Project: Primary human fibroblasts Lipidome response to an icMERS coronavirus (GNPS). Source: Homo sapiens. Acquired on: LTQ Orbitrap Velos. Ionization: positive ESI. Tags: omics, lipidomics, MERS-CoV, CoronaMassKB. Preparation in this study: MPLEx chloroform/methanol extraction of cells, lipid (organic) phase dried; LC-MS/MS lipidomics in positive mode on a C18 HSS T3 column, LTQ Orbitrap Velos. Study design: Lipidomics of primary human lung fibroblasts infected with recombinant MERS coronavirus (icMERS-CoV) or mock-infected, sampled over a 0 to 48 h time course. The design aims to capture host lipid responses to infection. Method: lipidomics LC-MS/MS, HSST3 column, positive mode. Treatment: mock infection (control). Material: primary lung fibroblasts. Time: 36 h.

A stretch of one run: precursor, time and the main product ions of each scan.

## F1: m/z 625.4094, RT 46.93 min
201.128/36 | 251.159/100 | 341.163/83 | 387.302/95
411.454/88 | 413.483/23 | 503.451/80 | 515.433/305
517.444/355 | 533.425/379 | 568.448/17 | 569.456/93
607.468/999 | 608.408/25

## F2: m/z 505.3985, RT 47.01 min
193.149/54 | 377.270/63 | 407.391/141 | 417.215/50
431.396/50 | 433.378/46 | 445.484/115 | 447.478/59
459.543/40 | 469.434/72 | 473.478/65 | 487.415/999
488.312/139 | 496.959/71

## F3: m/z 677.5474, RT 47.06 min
98.984/11 | 104.107/16 | 125.000/71 | 184.073/999
185.076/280 | 186.077/131

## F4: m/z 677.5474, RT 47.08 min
184.021/999 | 184.997/314 | 185.986/124 | 617.593/13
658.681/13 | 659.618/202

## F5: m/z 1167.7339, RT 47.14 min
576.007/346 | 745.543/338 | 775.867/329 | 811.329/326
819.827/515 | 879.546/345 | 931.207/326 | 980.953/292
1072.806/297 | 1082.973/365 | 1096.539/867 | 1107.821/495
1150.167/999 | 1151.671/431

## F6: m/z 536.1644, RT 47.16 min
147.065/31 | 149.045/508 | 167.055/152 | 221.084/107
223.063/100 | 225.042/41 | 239.094/67 | 281.051/624
299.061/999 | 326.965/53 | 341.017/81 | 344.975/209
359.028/160 | 415.036/463

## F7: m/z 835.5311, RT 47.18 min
146.981/128 | 184.073/999 | 185.077/104 | 207.997/143
221.082/45 | 355.069/75 | 356.070/56 | 357.066/50
464.226/47 | 651.487/64 | 652.497/248 | 652.589/169
748.491/444 | 776.578/67

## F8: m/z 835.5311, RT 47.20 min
184.049/134 | 355.124/180 | 356.146/147 | 357.046/193
475.404/176 | 479.350/134 | 497.252/251 | 650.592/665
748.715/697 | 750.631/307 | 775.622/175 | 776.722/999
817.598/453 | 818.450/116

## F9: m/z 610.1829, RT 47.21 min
149.044/488 | 167.055/132 | 221.083/490 | 225.042/88
239.094/328 | 266.998/147 | 281.050/262 | 285.009/999
299.061/486 | 344.975/174 | 355.069/791 | 400.983/248
415.035/68 | 418.994/172

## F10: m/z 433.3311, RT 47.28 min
95.086/35 | 97.101/23 | 98.984/999 | 109.101/46
111.116/26 | 121.028/22 | 123.116/39 | 137.132/25
149.023/95 | 149.059/271 | 150.063/101 | 166.086/26
208.952/143 | 210.949/165

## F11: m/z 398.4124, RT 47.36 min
199.158/27 | 299.133/305 | 300.326/28 | 311.274/32
338.326/77 | 340.342/33 | 342.372/73 | 352.430/200
353.408/102 | 363.401/53 | 366.422/78 | 368.451/178
380.436/999 | 381.371/474

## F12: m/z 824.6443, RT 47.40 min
184.037/10 | 227.156/709 | 227.829/48 | 255.252/999
271.215/18 | 283.294/13 | 299.240/27 | 359.252/31
387.372/28 | 624.703/15 | 641.681/12 | 765.579/58
806.774/46 | 807.737/54

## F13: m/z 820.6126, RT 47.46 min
199.155/18 | 227.183/708 | 255.196/999 | 256.014/27
283.320/33 | 481.382/29 | 482.316/31 | 487.394/20
515.469/38 | 635.529/31 | 733.537/26 | 761.631/20
802.757/93 | 803.689/545

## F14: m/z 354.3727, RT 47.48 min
103.037/98 | 175.137/79 | 267.191/282 | 268.251/280
285.300/81 | 286.276/216 | 294.293/66 | 295.322/66
297.160/69 | 308.323/142 | 322.325/64 | 336.347/999
337.261/326 | 338.312/71

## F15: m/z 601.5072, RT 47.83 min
203.120/37 | 204.248/28 | 205.199/24 | 269.252/42
270.311/54 | 271.281/36 | 313.271/525 | 314.269/999
315.280/534 | 316.269/25 | 470.446/32 | 569.646/25
583.519/176 | 584.597/61

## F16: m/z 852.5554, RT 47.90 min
184.118/55 | 256.078/23 | 286.995/25 | 597.699/26
667.516/47 | 765.522/999 | 766.646/99 | 767.638/29
792.493/28 | 793.506/57 | 794.669/40 | 820.772/46
834.704/189 | 835.616/42

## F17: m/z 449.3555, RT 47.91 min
141.073/449 | 142.105/354 | 143.179/109 | 151.192/64
289.035/197 | 290.191/404 | 291.205/421 | 307.264/115
308.254/323 | 309.266/364 | 391.450/234 | 393.479/58
413.416/90 | 431.480/999

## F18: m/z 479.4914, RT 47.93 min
140.108/999 | 197.179/27 | 210.193/27 | 405.493/210
406.483/32 | 419.456/47 | 420.483/32 | 421.427/61
423.418/118 | 433.482/477 | 434.382/59 | 443.533/28
461.434/725 | 462.441/151

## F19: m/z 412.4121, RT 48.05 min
123.040/59 | 167.137/101 | 298.328/39 | 301.227/99
338.401/85 | 340.372/34 | 352.426/103 | 370.420/89
376.426/35 | 377.403/990 | 378.073/53 | 382.443/46
394.459/999 | 395.378/439

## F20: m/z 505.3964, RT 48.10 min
255.204/57 | 389.454/52 | 405.409/58 | 406.477/90
432.348/51 | 433.411/48 | 435.488/46 | 447.353/71
449.423/69 | 457.426/67 | 463.415/51 | 469.710/74
475.572/109 | 487.541/999

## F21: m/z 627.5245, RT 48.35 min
203.198/38 | 204.200/28 | 269.242/54 | 270.209/67
271.254/33 | 314.328/706 | 315.205/30 | 339.293/447
340.289/999 | 341.289/724 | 344.377/24 | 571.586/29
609.497/73 | 610.576/24

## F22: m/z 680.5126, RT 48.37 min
123.116/18 | 125.000/17 | 140.143/49 | 166.158/20
184.073/999 | 185.076/267 | 186.077/127 | 258.168/14
283.262/12 | 340.320/124 | 341.323/89 | 423.321/42
424.324/38 | 541.428/14

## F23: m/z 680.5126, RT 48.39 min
166.191/14 | 184.086/999 | 185.044/277 | 186.017/104
340.396/143 | 341.422/46 | 366.452/11 | 423.405/366
424.396/116 | 540.466/10 | 556.591/14 | 624.585/10
662.609/33 | 663.617/17

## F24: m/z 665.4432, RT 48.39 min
146.981/448 | 184.073/454 | 185.078/79 | 227.200/124
417.418/118 | 419.398/360 | 433.411/173 | 495.264/999
496.268/126 | 497.273/149 | 540.474/194 | 541.476/475
551.326/597 | 607.392/73

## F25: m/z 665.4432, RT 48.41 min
533.726/54 | 535.520/54 | 540.577/879 | 541.605/999
553.464/70 | 591.472/116 | 605.622/74 | 607.463/534
608.424/175 | 609.490/711 | 630.676/93 | 646.693/119
647.663/443 | 648.674/150

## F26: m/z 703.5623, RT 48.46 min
184.098/999 | 185.089/229 | 186.089/75 | 643.588/18
684.785/61 | 685.682/114 | 686.513/11

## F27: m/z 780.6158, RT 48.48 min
125.000/11 | 184.073/431 | 185.076/78 | 186.077/32
227.200/978 | 255.231/999

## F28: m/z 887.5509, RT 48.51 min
283.296/21 | 311.367/22 | 339.392/33 | 340.340/37
625.559/186 | 626.642/399 | 627.622/999 | 628.653/29
802.612/23 | 828.776/24 | 829.776/25 | 855.813/204
869.690/104 | 870.789/29

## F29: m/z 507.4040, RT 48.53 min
225.123/30 | 253.019/35 | 329.391/61 | 377.395/25
447.528/73 | 448.486/105 | 449.455/37 | 451.335/53
461.520/93 | 471.509/98 | 475.488/51 | 477.497/23
489.476/999 | 490.464/58

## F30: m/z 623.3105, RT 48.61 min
267.252/473 | 309.356/16 | 313.345/20 | 322.062/321
339.346/16 | 511.486/32 | 534.625/19 | 563.653/21
565.555/23 | 567.393/353 | 603.825/19 | 604.908/133
605.764/231 | 606.388/999

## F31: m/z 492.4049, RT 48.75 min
289.186/10 | 447.365/999 | 448.031/45 | 473.538/29
474.515/134 | 475.501/23

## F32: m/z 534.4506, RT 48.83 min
324.377/43 | 433.445/35 | 447.397/154 | 474.475/90
475.495/46 | 479.200/604 | 488.557/68 | 498.476/81
499.447/76 | 502.529/85 | 506.580/57 | 516.511/999
517.389/350 | 526.137/60

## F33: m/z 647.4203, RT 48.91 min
423.171/11 | 479.234/66 | 535.296/304 | 591.359/422
647.420/999

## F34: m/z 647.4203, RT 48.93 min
423.188/12 | 479.302/38 | 535.385/128 | 591.448/999
592.456/23 | 629.625/19

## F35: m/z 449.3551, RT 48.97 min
86.104/66 | 99.092/148 | 100.121/86 | 141.114/644
142.184/514 | 143.150/110 | 289.244/449 | 290.222/843
291.199/999 | 308.266/171 | 309.238/262 | 391.416/225
430.409/75 | 431.497/891

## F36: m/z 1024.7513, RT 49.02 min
99.044/23 | 111.044/28 | 125.059/11 | 133.086/23
155.070/27 | 227.200/969 | 255.231/546 | 283.262/999
309.278/31

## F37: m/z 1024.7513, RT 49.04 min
227.203/438 | 255.231/305 | 283.279/999 | 284.124/19
309.279/25 | 327.326/19 | 359.365/18 | 415.475/21
487.481/18 | 531.547/20 | 543.547/22 | 587.619/13
1007.125/33 | 1007.858/201

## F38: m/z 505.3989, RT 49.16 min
277.239/72 | 283.112/91 | 323.376/77 | 391.346/91
443.544/91 | 445.500/189 | 447.351/173 | 449.468/90
469.546/154 | 473.434/135 | 486.845/148 | 487.501/999
488.310/111 | 497.005/157

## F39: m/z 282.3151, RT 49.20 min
111.143/44 | 128.127/32 | 139.156/37 | 142.164/35
151.150/47 | 167.212/48 | 191.211/44 | 208.181/42
212.178/61 | 222.257/45 | 223.175/29 | 247.275/481
264.242/157 | 265.278/999

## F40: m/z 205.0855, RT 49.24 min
121.154/86 | 137.175/135 | 144.142/25 | 149.012/999
154.945/30 | 159.159/47 | 163.170/28 | 163.883/51
173.793/44 | 187.219/600

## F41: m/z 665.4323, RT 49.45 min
419.499/22 | 433.421/13 | 533.644/18 | 540.654/43
541.560/114 | 553.499/30 | 591.440/103 | 605.647/13
607.632/24 | 608.806/52 | 609.478/399 | 630.616/21
647.539/999 | 648.528/57

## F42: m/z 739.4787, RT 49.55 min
184.031/702 | 185.048/95 | 227.189/76 | 228.266/130
229.176/65 | 256.249/126 | 257.228/63 | 503.423/36
556.554/72 | 598.621/96 | 679.591/140 | 680.569/999
683.571/66 | 721.705/134

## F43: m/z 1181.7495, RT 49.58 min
527.264/311 | 551.604/345 | 733.641/407 | 797.878/520
873.893/514 | 913.700/406 | 1064.120/305 | 1093.992/404
1121.806/753 | 1146.463/927 | 1150.177/999 | 1152.353/292
1153.171/426 | 1163.861/762

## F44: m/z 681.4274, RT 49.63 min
184.073/385 | 185.076/150 | 186.077/124 | 457.176/124
481.212/179 | 495.267/101 | 513.239/999 | 535.296/203
537.275/344 | 569.301/558 | 591.359/224 | 593.338/151
625.363/119 | 647.420/145

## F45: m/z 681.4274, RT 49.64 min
184.034/23 | 184.989/11 | 569.388/141 | 591.468/27
625.423/999 | 626.087/38 | 647.520/110 | 663.573/13

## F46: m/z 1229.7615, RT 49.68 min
309.218/837 | 361.333/576 | 362.385/449 | 601.492/741
840.467/642 | 878.212/999 | 938.904/562 | 951.763/736
972.227/336 | 1026.766/604 | 1050.033/533 | 1126.387/429
1203.718/403 | 1213.087/459

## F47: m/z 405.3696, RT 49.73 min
247.219/12 | 251.186/16 | 293.276/999 | 321.389/11
347.333/11 | 349.324/10 | 363.426/12 | 387.419/93

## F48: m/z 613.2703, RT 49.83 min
221.214/14 | 239.221/257 | 239.828/11 | 269.300/11
327.293/136 | 340.208/184 | 341.386/12 | 356.079/28
357.097/36 | 358.135/27 | 594.612/55 | 596.214/999
596.894/20

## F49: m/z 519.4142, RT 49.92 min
269.261/31 | 309.357/28 | 363.403/36 | 391.261/37
461.343/101 | 463.450/161 | 474.540/131 | 475.525/29
477.464/64 | 483.591/96 | 487.683/86 | 501.572/999
502.533/114 | 503.328/41

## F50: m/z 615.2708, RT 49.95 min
239.158/174 | 240.219/40 | 241.272/52 | 270.244/17
327.359/194 | 328.313/212 | 329.392/45 | 339.924/38
341.003/35 | 342.016/98 | 415.347/28 | 595.575/21
596.830/88 | 598.142/999

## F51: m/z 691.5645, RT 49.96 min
124.999/12 | 184.073/999 | 185.076/253 | 186.077/112

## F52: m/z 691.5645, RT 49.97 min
184.071/999 | 185.047/326 | 186.073/126 | 567.625/14
631.670/11 | 672.621/37 | 673.701/192 | 674.614/17

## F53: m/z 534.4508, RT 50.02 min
328.369/149 | 408.432/41 | 434.481/54 | 447.518/51
459.420/58 | 478.446/104 | 487.547/115 | 498.495/123
499.537/54 | 502.517/152 | 515.556/110 | 516.567/999
517.459/319 | 526.101/66

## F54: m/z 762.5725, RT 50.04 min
184.109/332 | 185.163/47 | 505.277/45 | 506.305/34
507.241/30 | 575.560/82 | 576.745/120 | 577.641/999
620.927/32 | 621.678/236 | 703.592/55 | 704.754/128
744.721/106 | 745.647/59

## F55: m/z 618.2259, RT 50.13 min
292.161/107 | 309.270/179 | 506.520/140 | 517.553/86
520.727/93 | 558.708/218 | 559.703/150 | 560.566/142
571.650/117 | 581.672/231 | 582.884/97 | 599.651/888
600.589/999 | 601.592/175

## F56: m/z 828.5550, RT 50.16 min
183.998/999 | 184.880/65 | 444.479/53 | 573.505/38
643.805/68 | 645.624/62 | 727.576/59 | 741.588/48
743.717/74 | 768.612/76 | 769.689/257 | 770.843/43
810.692/171 | 811.697/77

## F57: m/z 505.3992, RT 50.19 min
281.107/56 | 283.113/61 | 393.397/50 | 407.312/59
417.302/65 | 431.523/56 | 445.530/75 | 447.528/118
449.372/99 | 459.529/115 | 469.516/72 | 487.535/999
488.446/100 | 497.328/50

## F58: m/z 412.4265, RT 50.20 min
268.316/43 | 300.285/42 | 301.177/204 | 338.370/151
342.346/207 | 352.363/115 | 353.431/42 | 356.415/43
366.437/114 | 370.440/44 | 377.432/502 | 382.460/52
394.367/999 | 395.393/706

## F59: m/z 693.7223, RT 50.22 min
124.999/21 | 184.073/999 | 185.076/179 | 186.077/47
187.081/11 | 340.356/26 | 354.372/100

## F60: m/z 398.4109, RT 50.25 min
97.101/53 | 99.080/37 | 109.065/63 | 109.101/48
111.116/41 | 127.075/71 | 298.309/41 | 300.325/49
324.361/120 | 352.391/66 | 354.372/65 | 368.388/148
370.403/999 | 380.388/523

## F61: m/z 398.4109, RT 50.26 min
109.145/37 | 110.098/27 | 127.111/76 | 128.128/33
199.215/21 | 272.306/19 | 281.244/20 | 299.055/225
328.351/62 | 338.420/61 | 363.381/44 | 368.434/99
380.439/999 | 381.441/190

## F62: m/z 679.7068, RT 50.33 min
124.999/41 | 184.073/999 | 185.076/162 | 186.077/10
340.356/496

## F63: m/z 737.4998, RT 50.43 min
184.045/384 | 185.091/30 | 311.316/87 | 312.315/54
552.689/207 | 595.602/141 | 596.584/999 | 661.556/172
677.688/55 | 678.614/67 | 679.652/78 | 691.760/32
719.584/176 | 720.679/75

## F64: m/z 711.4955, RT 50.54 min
146.981/161 | 184.073/67 | 488.481/30 | 506.491/28
528.474/999 | 529.475/51 | 580.638/36 | 652.466/473
653.472/28

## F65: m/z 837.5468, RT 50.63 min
146.981/369 | 184.073/999 | 185.077/114 | 207.997/73
227.200/225 | 228.204/125 | 547.469/153 | 569.452/369
652.538/80 | 654.372/39 | 654.615/184 | 693.445/318
752.516/175 | 778.607/91

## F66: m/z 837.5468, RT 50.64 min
184.192/32 | 227.188/31 | 577.816/25 | 651.673/105
652.656/999 | 653.600/25 | 654.628/38 | 750.656/35
752.627/706 | 777.882/30 | 778.694/207 | 805.795/51
819.692/82 | 820.741/26

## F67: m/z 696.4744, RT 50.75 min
184.072/461 | 186.077/198 | 281.246/254 | 309.279/299
311.294/181 | 527.254/391 | 528.256/999 | 536.299/219
567.321/159 | 583.316/247 | 584.318/876 | 592.363/254
640.381/263 | 648.422/197

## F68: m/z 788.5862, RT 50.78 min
184.100/540 | 185.130/41 | 601.633/73 | 602.718/91
603.648/999 | 605.639/30 | 647.739/134 | 703.646/35
729.612/219 | 730.672/233 | 732.317/149 | 769.807/38
770.780/100 | 771.840/82

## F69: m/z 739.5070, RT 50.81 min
121.101/14 | 146.981/23 | 155.010/77 | 184.073/999
185.076/126 | 211.036/44 | 265.252/28 | 401.243/16
556.440/37 | 568.324/22 | 598.486/23 | 608.666/21
624.388/34 | 680.439/55

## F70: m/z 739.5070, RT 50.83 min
184.042/369 | 185.013/72 | 303.335/43 | 419.413/42
556.596/118 | 598.492/250 | 603.606/102 | 608.871/60
624.552/55 | 679.512/364 | 680.494/999 | 681.504/81
683.661/36 | 721.827/242

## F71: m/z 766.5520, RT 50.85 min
184.029/999 | 354.385/34 | 355.338/35 | 403.324/41
583.540/52 | 625.630/275 | 636.500/29 | 679.549/235
706.635/88 | 707.550/628 | 708.664/120 | 747.890/61
748.713/205 | 749.635/388

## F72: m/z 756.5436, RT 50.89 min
184.062/999 | 185.045/246 | 186.018/77 | 571.681/15
573.582/14 | 615.707/20 | 669.608/15 | 680.666/33
696.611/40 | 697.597/161 | 698.710/38 | 720.768/19
738.687/45 | 739.559/17

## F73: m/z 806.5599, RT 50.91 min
184.039/999 | 185.026/255 | 186.005/101 | 605.468/14
619.568/21 | 621.601/60 | 665.569/177 | 719.541/77
746.689/22 | 747.597/72 | 748.751/17 | 760.771/13
788.794/85 | 789.725/25

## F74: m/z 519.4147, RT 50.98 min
123.071/36 | 262.222/48 | 263.283/59 | 281.312/43
431.517/75 | 459.425/75 | 461.366/163 | 463.433/81
473.542/75 | 483.549/82 | 487.498/45 | 500.603/42
501.505/999 | 502.415/109

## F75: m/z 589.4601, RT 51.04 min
251.252/49 | 265.295/66 | 339.388/127 | 477.509/67
529.602/112 | 531.526/343 | 533.283/161 | 543.664/84
545.623/49 | 553.608/92 | 557.599/73 | 570.659/69
571.697/999 | 572.636/79

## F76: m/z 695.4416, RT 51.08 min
184.073/999 | 185.076/347 | 186.077/213 | 193.158/97
221.153/555 | 307.108/57 | 363.171/772 | 419.233/679
475.296/206 | 555.322/94 | 583.316/174 | 611.384/64
639.377/243 | 695.443/131

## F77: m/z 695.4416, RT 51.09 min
184.008/110 | 185.016/40 | 363.196/104 | 419.268/309
475.312/390 | 570.539/39 | 583.374/72 | 611.532/35
621.446/75 | 639.438/863 | 647.479/999 | 648.128/51
661.605/36 | 677.559/105

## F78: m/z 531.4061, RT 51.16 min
111.070/43 | 123.027/24 | 125.067/21 | 167.177/35
185.108/46 | 273.192/421 | 291.162/293 | 345.220/999
419.269/28 | 473.492/22 | 475.372/89 | 495.593/20
513.443/834 | 514.489/33

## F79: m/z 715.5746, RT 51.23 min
184.069/999 | 184.780/48 | 531.593/18 | 532.533/14
574.509/12 | 614.661/15 | 655.534/178 | 656.549/116
657.644/13 | 696.758/16 | 697.694/188

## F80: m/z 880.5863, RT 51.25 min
184.050/284 | 283.167/366 | 287.038/960 | 309.359/433
310.369/171 | 603.718/163 | 625.630/680 | 768.706/181
793.631/279 | 820.722/215 | 822.599/471 | 862.854/999
863.735/345 | 871.441/221

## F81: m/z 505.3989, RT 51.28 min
211.250/37 | 280.988/51 | 351.360/44 | 393.413/97
403.463/48 | 445.509/120 | 447.511/136 | 448.452/60
449.448/115 | 473.465/47 | 477.566/42 | 486.588/35
487.551/999 | 496.934/87

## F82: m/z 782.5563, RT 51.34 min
184.040/999 | 185.038/222 | 186.052/69 | 597.646/11
599.626/12 | 641.622/206 | 695.565/26 | 723.028/16
723.644/66 | 764.705/27 | 765.721/13

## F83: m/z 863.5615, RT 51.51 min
577.668/417 | 581.341/166 | 603.643/299 | 678.698/999
732.638/316 | 778.644/151 | 789.862/115 | 803.475/214
804.503/92 | 805.756/94 | 827.771/91 | 831.611/448
845.627/663 | 846.575/194

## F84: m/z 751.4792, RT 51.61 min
184.006/24 | 610.581/101 | 647.533/200 | 691.562/10
692.589/12 | 705.513/999 | 706.359/11 | 733.666/15

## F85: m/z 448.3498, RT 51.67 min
149.023/586 | 149.044/304 | 149.059/959 | 150.026/221
150.063/492 | 179.106/153 | 342.014/171 | 343.015/195
344.015/519 | 360.028/260 | 361.024/560 | 362.025/999
430.372/283 | 432.086/133

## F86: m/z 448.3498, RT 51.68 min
85.122/24 | 141.099/125 | 142.090/54 | 149.072/20
150.053/11 | 289.104/116 | 290.151/183 | 307.183/30
308.177/47 | 344.021/23 | 429.483/14 | 431.327/47
432.117/999 | 432.718/47

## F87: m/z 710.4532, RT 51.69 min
120.966/134 | 164.008/259 | 184.073/999 | 185.076/159
186.077/70 | 262.251/45 | 309.278/59 | 311.293/103
413.204/32 | 547.471/217 | 569.452/267 | 647.423/47
667.425/69 | 679.236/33

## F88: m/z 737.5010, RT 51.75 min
106.883/56 | 184.073/999 | 185.076/139 | 186.076/48
283.255/44 | 323.232/44 | 327.173/74 | 554.490/296
596.477/75 | 605.372/199 | 639.439/569 | 647.421/96
661.433/121 | 678.481/123

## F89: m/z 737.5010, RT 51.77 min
184.144/79 | 551.598/45 | 552.641/369 | 596.616/339
639.568/539 | 647.659/58 | 677.743/74 | 678.651/313
679.564/999 | 681.703/60 | 691.491/81 | 718.792/46
719.680/208 | 720.633/50

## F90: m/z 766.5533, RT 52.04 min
184.084/240 | 372.405/52 | 579.604/72 | 581.615/124
624.888/49 | 625.629/710 | 626.537/49 | 679.541/999
690.412/48 | 707.621/62 | 708.743/91 | 748.056/68
748.904/198 | 749.618/369

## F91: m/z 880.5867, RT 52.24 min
184.062/999 | 568.476/25 | 570.541/33 | 613.696/51
614.735/80 | 624.797/41 | 625.697/217 | 786.783/28
793.702/42 | 820.673/30 | 822.664/101 | 848.740/60
862.768/133 | 863.507/42
